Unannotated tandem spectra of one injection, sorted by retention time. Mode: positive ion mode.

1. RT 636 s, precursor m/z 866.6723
Product m/z  relative abundance
101.0733  15
203.1293  6
207.1098  5
267.1581  5
414.0339  5
423.8984  5
579.4034  6
580.4011  6
581.4125  10
706.5034  6
811.5707  5
861.9233  8
862.2607  12
862.6091  30
862.9200  8
863.5765  12
863.6710  10
863.7189  6
864.5748  18
864.6890  11
865.0997  6
866.6638  100

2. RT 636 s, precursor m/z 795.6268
Product m/z  relative abundance
99.0798  7
101.0691  16
118.0943  7
131.0360  8
173.0244  7
175.1307  7
177.1205  10
301.2069  7
310.2834  6
426.3133  6
476.8444  7
485.2837  6
559.5112  9
626.6110  7
706.4622  6
792.0365  11
793.0292  8
793.1981  7
793.4857  100
793.6004  7
793.6928  8
795.6307  94

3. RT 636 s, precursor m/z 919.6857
Product m/z  relative abundance
87.0415  1
248.9176  1
252.8806  1
307.2623  3
308.2705  2
309.2765  4
677.9859  1
790.0043  1
855.5806  1
860.9378  2
861.2707  4
861.6082  2
861.9283  1
899.9663  1
915.7298  5
916.7250  2
916.9752  2
917.3104  2
917.5583  1
917.6494  2
917.7630  2
919.6857  100

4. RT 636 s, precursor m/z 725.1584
Product m/z  relative abundance
87.0448  15
117.0921  13
197.1158  6
324.8843  7
432.2972  7
620.3874  7
663.4362  8
685.4364  100
686.4346  31
687.4521  10
706.1500  58
706.4838  60
706.8143  43
707.1526  21
717.5173  7
721.5398  10
721.6292  7
722.6249  18
723.1665  22
723.5137  13
723.6007  29
725.1540  97

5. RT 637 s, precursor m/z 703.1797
Product m/z  relative abundance
81.0314  69
99.0817  50
117.0902  88
157.1216  69
186.1240  100
244.1686  64
267.1770  50
302.2057  62
305.8708  60
306.2042  53
365.1336  65
380.2452  55
389.2495  95
438.2899  61
447.2949  73
467.3126  95
467.8075  71
496.3328  73
505.3312  79
563.3782  73
621.4189  82
679.4612  85

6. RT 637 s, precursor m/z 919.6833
Product m/z  relative abundance
87.0449  1
307.2594  3
308.2660  1
309.2787  2
310.2786  1
637.4234  1
655.9522  1
789.9857  1
861.2629  2
861.5969  2
861.9226  2
915.7347  5
915.9724  1
916.6472  1
916.7322  2
916.9720  1
917.1268  1
917.2962  1
917.6372  1
917.7441  2
918.0048  1
919.6833  100

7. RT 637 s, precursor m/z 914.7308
Product m/z  relative abundance
135.1142  11
250.9109  14
273.1856  11
307.2605  100
309.2813  98
310.2797  68
315.1989  17
337.1041  11
341.9366  12
496.3467  11
601.4127  17
706.1115  10
860.9245  26
861.2573  29
910.5735  19
910.8058  11
911.5873  42
911.7039  20
911.7479  28
912.6097  15
912.6664  11
912.8918  12

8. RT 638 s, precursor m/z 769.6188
Product m/z  relative abundance
91.0679  3
139.0765  3
163.1423  3
170.9613  2
187.0796  3
283.2596  5
365.1098  4
365.1410  4
366.1309  4
403.2594  3
513.3854  3
699.4984  3
706.1462  5
765.5992  5
765.6426  4
765.7029  3
766.5947  4
766.6373  3
767.3126  3
767.5047  3
767.6071  5
769.6138  100

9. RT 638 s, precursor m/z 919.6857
Product m/z  relative abundance
175.1342  2
250.9160  2
307.2654  2
309.2745  3
311.2906  2
633.4905  3
677.9796  3
789.9958  2
860.9224  4
861.2621  4
861.9371  2
862.5933  2
915.6387  3
915.7174  5
916.1098  2
916.6357  2
916.7328  4
917.1235  3
917.2433  2
917.3088  5
917.6586  4
919.6822  100

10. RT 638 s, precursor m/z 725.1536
Product m/z  relative abundance
87.0436  13
117.0881  6
200.1200  5
229.1389  3
260.1446  3
329.1936  3
679.4525  3
685.4354  32
686.4351  11
687.4354  5
706.1462  19
706.4908  25
706.8152  17
707.1553  6
721.5052  4
722.4991  5
722.6178  6
722.6615  5
723.1606  12
723.4902  17
723.6080  9
725.1533  100

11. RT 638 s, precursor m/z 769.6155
Product m/z  relative abundance
81.1015  2
101.0719  6
284.2626  3
303.1125  2
365.1411  2
369.1505  3
422.2956  3
455.3167  3
481.3801  2
487.3147  3
515.4299  3
665.3720  3
677.4431  2
706.1341  2
765.5880  3
765.6521  3
766.4883  2
766.6075  3
766.6412  5
767.2961  2
767.5775  4
769.6159  100

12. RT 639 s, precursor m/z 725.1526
Product m/z  relative abundance
87.0438  26
99.0795  9
115.0775  6
117.0906  6
203.1296  7
681.8063  6
685.4399  60
686.4418  18
706.1512  40
706.4851  46
706.8190  18
707.1462  7
721.5196  6
721.5519  6
721.8607  7
722.1919  6
722.5060  10
722.6232  8
723.1655  23
723.5081  40
723.5814  8
725.1523  100

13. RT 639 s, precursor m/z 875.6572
Product m/z  relative abundance
139.0403  3
157.1240  3
205.1358  2
309.2769  6
310.2837  3
337.1034  2
338.1056  3
525.3458  3
559.5133  6
565.4125  3
574.7088  3
821.5515  4
822.5554  4
871.7035  5
871.7832  4
872.5800  24
873.0745  17
873.5877  13
873.6144  15
873.7308  3
874.1098  14
875.6586  100

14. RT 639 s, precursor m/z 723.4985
Product m/z  relative abundance
87.0454  54
99.0820  13
117.0921  13
200.1241  12
257.1559  12
283.2674  18
295.8572  21
305.8798  12
438.2780  12
685.4362  100
686.4385  33
706.1270  14
706.1657  22
708.4907  13
719.5872  14
720.4813  14
720.6132  29
721.5010  67
721.5794  16
721.6371  31
723.4979  49

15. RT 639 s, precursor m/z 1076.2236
Product m/z  relative abundance
81.0307  3
87.0429  16
200.1182  3
203.1271  4
412.2797  3
415.2284  5
706.8137  5
794.5465  3
811.0643  3
904.9913  3
971.6697  3
989.6379  3
1047.7212  14
1048.2134  3
1052.7279  6
1064.6270  4
1072.4497  3
1073.2417  16
1073.7363  22
1074.2356  7
1074.6842  5
1076.2246  100

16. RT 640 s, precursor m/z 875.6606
Product m/z  relative abundance
87.0429  2
115.0829  1
229.1441  1
235.1636  1
287.1862  1
308.2640  1
309.2811  2
310.2781  2
337.1049  1
559.5208  1
593.3965  1
871.7057  3
872.2630  1
872.4068  1
872.5721  7
872.7048  2
873.0841  5
873.5976  5
873.6826  1
873.7282  1
874.1030  5
875.6613  100

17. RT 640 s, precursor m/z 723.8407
Product m/z  relative abundance
81.0322  10
87.0430  50
229.1454  10
283.2690  15
341.1994  11
345.2260  9
364.2476  12
685.4393  100
686.4489  11
706.1530  39
706.4977  18
706.8204  32
718.5244  12
720.6034  9
721.5187  26
721.6003  22
723.8333  34

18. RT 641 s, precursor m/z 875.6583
Product m/z  relative abundance
87.0437  1
229.1429  1
307.2717  1
308.2692  1
309.2776  3
310.2889  1
311.2924  1
337.1074  1
559.5153  1
593.4031  1
595.4266  1
849.5735  1
871.1138  1
871.6306  1
871.7203  2
872.5773  4
872.7181  1
873.0142  1
873.0760  5
873.6048  4
874.0980  3
875.6597  100

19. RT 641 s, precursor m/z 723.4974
Product m/z  relative abundance
81.0311  13
87.0448  83
117.0897  27
186.1263  19
247.8312  18
258.1646  24
283.2650  19
284.2654  18
587.5535  14
685.4380  100
686.4360  16
706.1652  14
706.4888  29
720.5440  15
720.6502  15
720.9908  12
721.5192  24
721.5893  14
721.6287  15
721.8315  20
723.5016  88

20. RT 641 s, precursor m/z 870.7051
Product m/z  relative abundance
194.8422  6
307.2629  62
308.2700  13
309.2285  7
309.2789  100
310.2853  13
583.4546  6
595.4238  7
603.4113  7
632.5806  6
706.4809  9
785.5010  8
795.5478  6
852.2687  6
866.5822  8
866.6734  44
866.9187  9
867.5947  19
867.6714  44
867.8093  7
868.6740  19
870.7081  47

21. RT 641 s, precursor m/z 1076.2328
Product m/z  relative abundance
87.0430  12
200.1242  3
203.1289  3
209.9696  3
261.1578  4
341.1963  3
504.1474  3
546.3750  3
596.0550  3
737.5168  3
739.0009  3
862.5742  3
938.4321  3
1014.1301  3
1048.2572  5
1052.7062  8
1053.2267  5
1070.8420  3
1073.2451  12
1073.7574  20
1074.2633  14
1076.2329  100

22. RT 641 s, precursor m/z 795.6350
Product m/z  relative abundance
117.0916  5
208.1000  5
215.1452  6
233.1747  6
352.7904  4
415.2030  5
487.3554  4
641.4357  4
689.4435  4
739.1556  4
747.5004  11
749.5328  4
791.5464  5
792.0314  12
792.1021  6
792.5673  7
792.6309  5
793.4224  5
793.4882  52
793.6317  5
793.6982  4
795.6307  100

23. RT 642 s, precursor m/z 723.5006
Product m/z  relative abundance
81.0293  26
87.0423  52
117.0899  31
175.1338  24
203.1282  39
229.1504  17
247.8302  22
258.1641  17
283.2632  17
371.2428  18
389.2548  20
545.8654  16
685.4363  100
686.4380  30
706.1525  16
706.4818  17
720.5024  27
720.6245  16
721.5178  34
721.5917  28
721.8452  26
723.4981  73

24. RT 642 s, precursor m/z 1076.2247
Product m/z  relative abundance
87.0433  6
509.3258  2
588.8081  3
706.5036  3
729.1590  2
910.5535  2
1024.1433  2
1047.7321  4
1048.2507  2
1049.0520  2
1049.2366  3
1052.7167  5
1053.1787  4
1053.2250  6
1053.7390  6
1054.0618  2
1054.2386  3
1067.7413  3
1073.2440  12
1073.7402  20
1074.2367  7
1076.2271  100

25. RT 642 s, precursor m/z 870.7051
Product m/z  relative abundance
300.1513  8
307.2646  72
308.2630  10
309.2797  100
310.2842  12
475.2946  8
488.3205  9
559.5189  10
681.4653  9
706.6349  9
802.9003  12
850.0745  21
850.5757  15
866.6013  13
866.6733  63
866.7603  8
866.9164  11
866.9813  11
867.5654  10
867.6788  60
868.6805  26
870.6937  40

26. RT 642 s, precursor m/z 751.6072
Product m/z  relative abundance
101.0704  15
307.9634  7
311.2905  9
329.2512  8
474.3403  8
706.4860  12
725.1485  15
725.4944  12
725.8246  16
726.1807  7
738.2909  7
747.4879  12
748.5244  21
748.5905  17
748.8096  7
749.1735  8
749.4839  29
749.5561  13
749.5936  15
749.6770  8
749.8478  22
751.6035  100

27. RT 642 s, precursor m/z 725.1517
Product m/z  relative abundance
81.0308  6
87.0434  7
117.0907  4
203.1273  3
229.1420  10
233.1780  3
305.8746  3
685.4359  22
686.4341  8
706.1428  5
706.4845  8
721.4431  3
721.5085  3
721.6308  4
721.8447  3
722.5115  4
722.6406  3
722.8439  3
723.1602  22
723.4979  28
723.5837  5
725.1539  100

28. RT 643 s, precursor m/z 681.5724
Product m/z  relative abundance
337.1052  64
338.1059  10
339.1155  7
365.1360  100
366.1392  31
495.2763  6
678.4086  12
679.3959  4
679.4699  6
679.5540  6
679.5832  6

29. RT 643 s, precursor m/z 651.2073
Product m/z  relative abundance
337.1055  100
338.1103  21
648.1063  11
648.4435  18
649.4214  6

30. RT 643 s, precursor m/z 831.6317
Product m/z  relative abundance
261.1109  4
309.2763  14
331.2124  4
467.3108  5
500.9859  5
528.6127  5
549.4260  9
551.3923  6
664.9386  4
698.4686  5
706.4815  8
714.4175  5
725.1616  7
765.6036  4
827.6863  5
827.9426  7
828.6100  10
828.6814  7
829.5591  8
829.6892  8
830.0549  5
831.6327  100

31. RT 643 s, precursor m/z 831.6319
Product m/z  relative abundance
226.9429  1
309.2723  2
310.2811  2
352.7667  1
353.2267  1
376.9571  2
549.4272  3
645.2319  1
666.8832  1
763.5923  1
765.4294  1
765.5902  2
805.2672  1
827.6236  2
827.6914  2
828.5536  2
828.6285  2
829.0341  1
829.6139  2
829.6687  4
830.0645  4
831.6353  100

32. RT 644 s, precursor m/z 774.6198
Product m/z  relative abundance
101.0707  9
226.9518  6
244.1664  5
277.7145  5
337.1083  8
445.2934  6
662.4550  6
706.4785  8
706.6287  100
707.6440  40
726.1528  5
728.6007  6
770.5414  7
770.6205  18
770.6993  6
771.0283  8
771.5125  10
771.6121  9
771.8466  5
772.0027  7
772.6227  6
774.6180  8

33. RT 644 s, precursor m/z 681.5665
Product m/z  relative abundance
282.2777  6
337.1043  55
338.1103  9
365.1371  100
366.1392  27
565.0496  4
663.4518  4
678.4216  14
678.6104  4
679.4730  9
679.5672  5
681.5656  64

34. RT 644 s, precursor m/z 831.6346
Product m/z  relative abundance
148.1173  1
258.1630  1
309.2799  1
549.3682  1
549.4227  1
551.3873  1
552.3757  1
600.4409  1
706.5884  1
706.6428  1
763.6047  1
765.6008  1
782.5244  1
827.5675  1
827.6801  2
827.8874  1
828.5228  1
828.6713  1
828.9987  1
829.6188  2
829.6683  1
831.6334  100

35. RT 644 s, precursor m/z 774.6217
Product m/z  relative abundance
87.0443  9
99.0761  5
151.0793  6
216.9296  5
284.2193  5
287.2744  6
309.1631  5
309.2765  5
328.2173  6
367.2166  8
403.2354  6
693.9896  7
706.6356  100
707.6379  59
708.6284  15
709.6298  6
728.6185  7
770.6237  21
771.6102  19
772.5207  5
772.6066  8
772.6896  6

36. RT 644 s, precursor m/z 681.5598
Product m/z  relative abundance
337.1039  37
338.1069  7
365.1362  100
366.1443  17
367.1447  7
666.6321  4
678.4093  10
679.4159  6
679.4725  5
681.5672  47

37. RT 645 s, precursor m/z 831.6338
Product m/z  relative abundance
307.2647  1
309.2749  1
310.2809  1
547.4064  1
549.3632  1
549.4229  1
827.6591  1
828.2563  1
828.5629  1
828.6604  1
829.5504  1
829.6755  1
831.6340  100

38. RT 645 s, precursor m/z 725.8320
Product m/z  relative abundance
81.0318  3
87.0441  4
99.0797  3
101.0948  2
117.0890  3
175.1343  4
203.1276  3
389.2659  2
438.2896  2
447.2897  2
467.3080  2
496.3301  4
525.3451  2
685.4352  14
686.4393  5
687.4417  2
706.1434  3
723.1667  9
723.4998  7
723.8416  9
724.1790  9
725.8325  100

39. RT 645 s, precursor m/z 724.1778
Product m/z  relative abundance
81.0318  42
87.0434  96
99.0821  21
117.0919  47
175.1298  24
200.1212  18
229.1381  18
261.1652  19
267.1824  19
283.2651  35
305.8680  34
306.2098  23
389.2563  18
447.2924  22
503.3261  22
679.4642  21
685.4349  100
686.4424  81
709.4820  21
721.5935  27
722.5119  22
724.1797  78

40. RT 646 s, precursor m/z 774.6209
Product m/z  relative abundance
147.1237  5
159.1259  4
257.1533  5
337.1072  4
607.4520  8
619.4232  4
706.5278  10
706.6301  100
707.6290  33
708.6508  6
725.8453  5
728.6300  6
736.4968  4
770.6223  22
771.5139  7
771.5640  4
771.6265  11
772.5757  5
772.6285  4
773.1142  4

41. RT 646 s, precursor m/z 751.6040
Product m/z  relative abundance
87.0418  4
291.2021  3
309.2787  4
310.2827  4
371.2312  3
493.3369  5
626.4026  3
701.4884  3
704.9864  3
725.4834  12
725.8372  16
726.1683  11
747.4849  4
747.5978  5
748.5106  5
748.5929  9
748.7914  4
749.1786  7
749.5037  9
749.6201  11
749.8401  6
751.6086  100

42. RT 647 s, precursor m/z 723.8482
Product m/z  relative abundance
81.0310  33
87.0430  78
99.0804  28
117.0908  40
175.1340  32
233.1767  23
267.1774  29
283.2671  24
313.1877  28
325.2245  27
409.2654  34
438.2846  27
447.2943  31
467.3100  21
563.3636  20
563.3894  23
621.4206  27
679.4429  22
685.4336  100
686.4435  46
721.5290  22
723.8427  83

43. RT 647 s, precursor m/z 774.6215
Product m/z  relative abundance
137.0603  4
273.2009  7
514.3372  5
537.4653  4
640.9532  5
706.6370  100
707.1776  4
707.6406  51
708.6373  14
714.0103  5
725.4917  8
725.8209  10
726.1636  5
726.4971  4
729.6313  5
752.5794  4
770.6117  13
771.5468  10
771.6237  12
772.6000  8
772.7900  6
772.8639  4

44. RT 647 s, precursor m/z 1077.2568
Product m/z  relative abundance
87.0470  3
99.0793  7
229.1448  4
329.1937  3
563.3765  3
679.4694  5
737.5031  4
853.5876  4
969.6682  4
970.6695  3
1073.2312  12
1073.7491  13
1074.2599  19
1074.7710  11
1075.2710  10
1075.5989  3
1075.7218  61
1077.2482  100

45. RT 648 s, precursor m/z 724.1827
Product m/z  relative abundance
87.0448  20
117.0896  46
157.1196  22
175.1352  39
186.1223  28
233.1739  23
267.1808  28
305.8741  38
325.2167  21
380.2445  28
389.2472  31
447.2990  23
467.3141  36
525.3530  29
583.4070  25
621.4184  22
679.4624  34
685.4330  100
722.5366  27
724.1779  100

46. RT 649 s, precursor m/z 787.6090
Product m/z  relative abundance
87.0394  2
101.0685  1
117.0928  2
124.0866  3
206.1424  2
309.2781  3
310.2721  1
762.4973  1
763.0089  2
763.5328  1
783.5477  2
783.6546  2
783.8633  2
784.0552  1
784.1737  1
784.5464  1
784.5861  2
784.6719  2
785.5184  14
785.6089  2
786.0209  11
787.6061  100

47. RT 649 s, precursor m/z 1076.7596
Product m/z  relative abundance
87.0448  4
99.0787  3
117.0920  3
215.1491  3
337.1058  4
505.3377  3
679.4561  5
737.5184  2
795.5500  5
796.5471  3
853.5680  2
912.5726  2
922.5909  2
940.6328  2
1052.7113  3
1069.2018  2
1073.2565  5
1073.7517  4
1074.2614  9
1074.6929  4
1074.7825  13
1076.7491  100

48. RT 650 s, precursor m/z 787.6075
Product m/z  relative abundance
124.0890  1
187.0398  1
307.2654  1
309.2792  1
310.2841  1
591.3992  1
726.5071  1
744.4832  1
783.5275  2
783.6066  1
783.8665  1
784.5717  2
784.6543  1
784.9171  1
785.5182  4
785.6310  1
786.0261  4
787.6074  100

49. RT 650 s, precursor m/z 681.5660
Product m/z  relative abundance
337.1039  54
338.1105  5
365.1375  100
366.1391  25
663.4572  8
678.4136  7
679.4598  8
679.5496  4
679.6001  6
681.5631  94

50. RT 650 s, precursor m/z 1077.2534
Product m/z  relative abundance
87.0438  3
157.1233  3
389.2440  2
447.3046  2
533.3281  2
563.3799  2
621.4214  3
680.4679  2
720.1745  2
738.5106  2
795.5517  3
911.6146  2
1038.7242  2
1073.2990  3
1073.7711  2
1074.2152  4
1074.2765  7
1074.7737  13
1075.0770  2
1075.2784  6
1075.7289  15
1077.2568  100

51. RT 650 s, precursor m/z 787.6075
Product m/z  relative abundance
87.0435  1
101.0702  1
311.2906  1
445.2417  1
596.0737  1
726.1643  1
756.9879  1
763.5245  1
783.5421  1
783.6562  1
783.8245  1
783.8859  1
784.0595  1
784.2066  1
784.6360  1
785.0607  1
785.1841  1
785.5217  5
785.6297  1
786.0232  4
787.6071  100

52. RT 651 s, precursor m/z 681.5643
Product m/z  relative abundance
337.1065  62
338.1068  9
365.1365  97
366.1436  23
551.3278  4
663.4590  5
678.4157  12
679.4130  4
679.4433  5
679.4775  7
679.5844  10
681.5630  100

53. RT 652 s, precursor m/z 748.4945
Product m/z  relative abundance
169.0813  10
186.1240  10
226.9525  10
683.4493  10
704.5472  12
707.4671  10
725.4971  82
725.8423  100
726.1700  78
726.5073  35
726.8411  24
728.6187  11
744.4944  28
744.5334  18
744.8561  42
744.9260  17
745.1836  17
745.5143  52
745.8450  19
746.5877  17
746.6713  14
748.4935  20

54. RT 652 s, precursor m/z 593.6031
Product m/z  relative abundance
309.3264  19
310.3114  99
311.3140  33
312.3169  6
327.3364  23
328.3449  7
525.1487  4
590.4019  8
593.5979  100

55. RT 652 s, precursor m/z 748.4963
Product m/z  relative abundance
158.9662  8
399.2330  8
412.7778  8
677.5905  8
724.8302  9
725.4955  100
725.8350  78
726.1739  74
726.5017  31
726.7943  9
726.8466  9
744.5008  36
744.8412  49
745.1740  53
745.5037  19
745.5404  16
745.5751  17
745.6151  15
745.8533  16
746.1570  8
746.5822  12
746.6499  11

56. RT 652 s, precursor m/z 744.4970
Product m/z  relative abundance
81.0698  11
87.0452  19
203.1268  13
287.6913  7
309.2763  7
365.1248  8
397.3810  9
456.3278  7
609.4838  12
697.5446  8
724.8289  7
725.4994  79
725.8292  55
726.1715  25
726.5110  12
741.1719  10
741.4968  11
741.5801  21
741.8697  18
742.5651  21
742.8527  23
744.4971  100

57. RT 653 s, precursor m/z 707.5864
Product m/z  relative abundance
117.0890  4
226.9513  5
240.1427  3
337.1085  8
365.1377  54
365.2057  4
366.1383  21
367.1470  4
367.2232  3
394.7647  3
496.3476  4
501.8622  3
689.9868  3
703.6312  4
704.4669  10
704.9766  11
705.3623  3
705.4627  17
705.6049  5
705.8013  26
705.9733  7
707.5800  100

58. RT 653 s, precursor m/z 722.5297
Product m/z  relative abundance
81.0299  73
99.0799  58
117.0924  69
157.1236  62
175.1344  58
267.1745  77
305.8710  74
331.2214  50
363.9145  50
389.2549  62
409.2686  56
409.7678  50
447.2919  50
467.3120  95
496.3267  66
505.3373  100
525.3488  50
525.8587  65
563.3813  74
621.4140  89
679.4590  69
685.4361  66

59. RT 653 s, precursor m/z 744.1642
Product m/z  relative abundance
87.0456  12
99.0782  9
117.0891  9
175.1329  6
203.1291  6
286.1890  5
309.2797  6
327.2283  6
609.4962  9
610.5162  5
676.5869  14
677.5956  8
725.5016  42
725.8376  37
726.1722  36
726.5015  14
740.5873  10
741.4900  9
741.5783  8
741.6292  6
742.5250  31
744.1669  100

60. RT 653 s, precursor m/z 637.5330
Product m/z  relative abundance
101.0727  6
124.0852  4
127.1089  3
239.1255  13
258.1622  3
301.1717  3
302.1342  3
309.2823  4
310.3170  4
329.2138  3
329.2494  3
337.1076  9
338.3416  4
365.1309  8
468.9176  4
617.4022  5
633.9398  4
634.4426  4
634.5817  7
635.5068  9
635.5403  8
637.5380  100

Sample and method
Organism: Homo sapiens
MS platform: maXis
Study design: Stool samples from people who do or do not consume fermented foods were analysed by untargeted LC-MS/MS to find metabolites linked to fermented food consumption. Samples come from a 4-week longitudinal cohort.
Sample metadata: material: feces
Project: Danone fermentation study
